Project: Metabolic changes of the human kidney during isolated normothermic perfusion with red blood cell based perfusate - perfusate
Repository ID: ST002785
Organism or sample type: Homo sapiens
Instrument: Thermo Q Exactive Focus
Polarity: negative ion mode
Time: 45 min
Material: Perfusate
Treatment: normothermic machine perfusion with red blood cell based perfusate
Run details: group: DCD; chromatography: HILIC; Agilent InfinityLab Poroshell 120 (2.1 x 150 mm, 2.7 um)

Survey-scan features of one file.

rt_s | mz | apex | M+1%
927 | 88.988 | 1.7e5 | -
929 | 76.970 | 5.6e4 | -
930 | 78.958 | 1.8e5 | -
932 | 78.958 | 1.9e5 | -
932 | 76.970 | 6.7e4 | -
936 | 125.900 | 3.9e4 | -
937 | 129.019 | 2.6e5 | -
937 | 78.958 | 1.9e5 | -
937 | 119.001 | 5.3e4 | -
938 | 103.040 | 1.7e5 | -
938 | 174.893 | 1.5e5 | -
938 | 124.040 | 7.2e4 | -
939 | 196.903 | 3.4e4 | -
939 | 76.970 | 6.5e4 | -
940 | 125.900 | 3.7e4 | -
941 | 175.020 | 1.6e5 | -
942 | 196.903 | 3.2e4 | -
942 | 174.893 | 1.6e5 | -
943 | 76.970 | 6.1e4 | -
943 | 119.069 | 5.3e4 | -
943 | 175.006 | 3.6e4 | -
944 | 78.958 | 1.8e5 | -
945 | 174.900 | 4.6e4 | -
945 | 174.907 | 3.5e4 | -
946 | 175.021 | 1.0e5 | -
946 | 76.970 | 5.7e4 | -
947 | 133.050 | 1.7e5 | -
948 | 78.958 | 1.7e5 | -
948 | 76.970 | 5.3e4 | -
949 | 101.024 | 1.3e5 | -
949 | 125.900 | 3.7e4 | -
949 | 175.016 | 1.0e5 | -
949 | 175.022 | 4.4e4 | -
950 | 76.970 | 6.3e4 | -
951 | 78.958 | 1.6e5 | -
951 | 140.986 | 8.3e4 | -
951 | 175.006 | 3.2e4 | -
952 | 174.896 | 1.7e5 | -
952 | 125.900 | 3.4e4 | -
953 | 78.958 | 1.1e5 | -
954 | 78.958 | 1.0e5 | -
954 | 194.410 | 4.3e4 | -
955 | 145.051 | 3.3e4 | -
956 | 119.070 | 5.4e4 | -
956 | 125.900 | 3.4e4 | -
956 | 90.028 | 5.5e4 | -
957 | 131.082 | 1.8e5 | 7
957 | 125.900 | 3.6e4 | -
958 | 185.140 | 8.2e4 | -
959 | 118.999 | 4.9e4 | -
959 | 78.958 | 1.7e5 | -
960 | 173.104 | 2.3e5 | -
960 | 183.130 | 1.6e5 | -
960 | 175.020 | 1.5e5 | -
960 | 115.040 | 1.3e5 | -
960 | 76.970 | 6.1e4 | -
960 | 119.070 | 5.0e4 | -
960 | 88.040 | 5.6e4 | -
961 | 174.900 | 4.4e4 | -
962 | 88.988 | 1.4e5 | -
962 | 125.900 | 3.2e4 | -
963 | 140.121 | 6.1e4 | -
965 | 78.958 | 1.7e5 | -
966 | 76.970 | 6.8e4 | -
966 | 174.900 | 4.5e4 | -
967 | 125.900 | 3.6e4 | -
970 | 78.958 | 1.5e5 | -
972 | 143.071 | 7.9e4 | -
972 | 78.958 | 1.7e5 | -
973 | 175.019 | 1.6e5 | -
973 | 174.893 | 1.3e5 | -
975 | 96.977 | 9.1e4 | -
975 | 76.970 | 6.1e4 | -
975 | 125.900 | 3.7e4 | -
975 | 159.077 | 3.3e4 | -
976 | 119.070 | 5.0e4 | -
977 | 174.893 | 1.4e5 | -
978 | 175.018 | 1.6e5 | -
978 | 123.989 | 3.7e4 | -
978 | 119.069 | 5.2e4 | -
979 | 76.970 | 6.3e4 | -
979 | 125.900 | 3.9e4 | -
980 | 80.975 | 1.1e5 | -
981 | 136.991 | 6.4e4 | -
981 | 175.006 | 3.3e4 | -
981 | 118.999 | 5.1e4 | -
982 | 119.071 | 4.3e4 | -
983 | 272.882 | 4.3e4 | -
983 | 175.020 | 1.4e5 | -
983 | 174.891 | 3.8e4 | -
984 | 78.959 | 9.4e4 | -
984 | 174.894 | 1.6e5 | -
984 | 78.958 | 1.6e5 | -
985 | 119.001 | 5.1e4 | -
986 | 174.897 | 1.2e5 | -
986 | 76.970 | 6.1e4 | -
987 | 175.017 | 1.6e5 | -
987 | 119.069 | 5.0e4 | -
987 | 125.900 | 3.2e4 | -
987 | 76.970 | 5.9e4 | -
